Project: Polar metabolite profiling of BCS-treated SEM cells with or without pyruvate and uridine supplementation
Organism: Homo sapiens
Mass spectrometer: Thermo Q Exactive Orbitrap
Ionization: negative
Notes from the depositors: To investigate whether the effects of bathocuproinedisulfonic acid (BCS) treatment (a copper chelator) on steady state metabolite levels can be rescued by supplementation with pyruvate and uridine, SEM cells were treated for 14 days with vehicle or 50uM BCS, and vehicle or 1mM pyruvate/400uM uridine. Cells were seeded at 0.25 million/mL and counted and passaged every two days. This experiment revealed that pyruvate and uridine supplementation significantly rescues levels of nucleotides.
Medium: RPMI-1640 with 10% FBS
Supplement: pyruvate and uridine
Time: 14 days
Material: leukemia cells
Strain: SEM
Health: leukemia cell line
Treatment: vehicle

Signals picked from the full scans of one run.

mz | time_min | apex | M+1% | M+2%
522.087 | 9.18 | 2.2e5 | 21 | -
346.058 | 9.18 | 1.4e5 | - | -
377.005 | 9.18 | 7.2e4 | - | -
157.014 | 9.18 | 1.0e6 | - | -
234.991 | 9.18 | 5.8e5 | 4 | -
543.059 | 9.18 | 3.3e5 | 11 | -
143.107 | 9.21 | 7.7e5 | - | -
175.967 | 9.21 | 7.6e5 | - | -
389.013 | 9.23 | 7.1e5 | - | -
333.068 | 9.23 | 3.7e5 | - | -
351.115 | 9.25 | 9.2e4 | - | -
73.029 | 9.25 | 7.8e5 | - | -
189.004 | 9.25 | 6.6e5 | - | -
332.075 | 9.25 | 5.7e5 | - | -
353.993 | 9.25 | 3.6e5 | - | -
487.200 | 9.25 | 3.3e5 | - | -
351.233 | 9.25 | 3.3e5 | - | -
253.002 | 9.28 | 1.5e6 | - | -
83.014 | 9.28 | 1.3e6 | - | -
290.990 | 9.28 | 3.0e5 | - | -
838.140 | 9.30 | 1.6e6 | - | -
339.057 | 9.30 | 3.2e5 | - | -
662.103 | 9.32 | 2.3e5 | 29 | -
392.063 | 9.33 | 6.4e5 | - | -
272.089 | 9.33 | 5.3e5 | - | -
392.035 | 9.33 | 4.2e5 | - | -
248.973 | 9.33 | 3.5e5 | - | -
365.995 | 9.33 | 2.8e5 | - | -
557.059 | 9.35 | 8.0e4 | - | -
589.049 | 9.35 | 6.5e4 | - | -
396.961 | 9.35 | 1.0e6 | - | -
570.998 | 9.35 | 7.0e5 | 31 | -
565.037 | 9.35 | 3.5e5 | - | -
259.985 | 9.35 | 2.8e5 | - | -
550.060 | 9.35 | 2.3e5 | - | -
366.068 | 9.35 | 2.1e5 | - | -
534.958 | 9.35 | 2.1e5 | 17 | -
339.959 | 9.37 | 3.4e5 | - | -
571.053 | 9.37 | 1.8e5 | - | -
529.084 | 9.37 | 9.3e4 | 22 | -
386.066 | 9.38 | 9.9e5 | - | -
154.999 | 9.38 | 6.5e5 | - | -
535.074 | 9.38 | 4.4e5 | 13 | -
540.053 | 9.38 | 3.0e5 | - | -
376.005 | 9.38 | 2.9e5 | - | -
436.023 | 9.38 | 2.2e5 | - | -
542.063 | 9.40 | 8.2e4 | - | -
131.046 | 9.40 | 9.4e5 | - | -
208.985 | 9.40 | 4.8e5 | - | -
371.065 | 9.40 | 2.1e5 | - | -
572.057 | 9.40 | 1.9e5 | - | -
175.090 | 9.43 | 1.4e6 | - | -
364.991 | 9.43 | 1.1e6 | 21 | -
119.035 | 9.43 | 7.4e5 | - | -
277.056 | 9.43 | 4.0e5 | - | -
437.020 | 9.43 | 4.0e5 | 13 | -
305.051 | 9.43 | 3.1e5 | - | -
575.033 | 9.43 | 2.5e5 | 22 | -
260.992 | 9.43 | 1.8e5 | - | -
426.936 | 9.43 | 1.6e5 | - | -
501.216 | 9.43 | 1.5e5 | - | -
362.052 | 9.43 | 1.4e5 | - | -
461.075 | 9.44 | 8.0e4 | - | -
257.981 | 9.45 | 1.6e6 | 9 | 22
152.989 | 9.45 | 9.0e5 | - | -
161.046 | 9.45 | 7.1e5 | - | -
80.965 | 9.45 | 6.8e5 | - | -
201.021 | 9.45 | 5.4e5 | - | -
185.986 | 9.45 | 5.0e5 | - | -
138.986 | 9.45 | 3.1e5 | - | -
151.040 | 9.45 | 2.8e5 | - | -
284.268 | 9.45 | 2.5e5 | - | -
551.068 | 9.45 | 2.3e5 | - | -
595.012 | 9.45 | 2.1e5 | 18 | -
350.975 | 9.45 | 2.0e5 | - | -
306.008 | 9.45 | 1.1e5 | - | -
340.962 | 9.45 | 1.1e5 | - | -
392.052 | 9.48 | 9.8e5 | - | -
188.056 | 9.48 | 5.8e5 | - | -
353.009 | 9.48 | 4.2e5 | - | -
262.018 | 9.48 | 3.6e5 | - | -
197.007 | 9.48 | 3.2e5 | - | -
98.967 | 9.48 | 3.1e5 | - | -
361.022 | 9.48 | 2.9e5 | - | -
321.046 | 9.48 | 2.5e5 | - | -
227.202 | 9.48 | 2.4e5 | 27 | -
389.034 | 9.48 | 2.0e5 | - | -
409.008 | 9.48 | 1.9e5 | - | -
418.980 | 9.48 | 1.8e5 | 11 | -
231.062 | 9.48 | 1.0e5 | - | -
224.028 | 9.48 | 9.6e4 | - | -
427.991 | 9.48 | 9.2e4 | - | -
233.030 | 9.48 | 8.3e4 | - | -
247.046 | 9.48 | 8.2e4 | - | -
505.064 | 9.48 | 7.2e4 | - | -
322.981 | 9.48 | 6.9e4 | - | -
265.148 | 9.48 | 6.6e4 | - | -
627.984 | 9.49 | 4.0e5 | 37 | 12
581.017 | 9.49 | 1.3e5 | 50 | -
682.132 | 9.49 | 1.2e5 | 28 | -
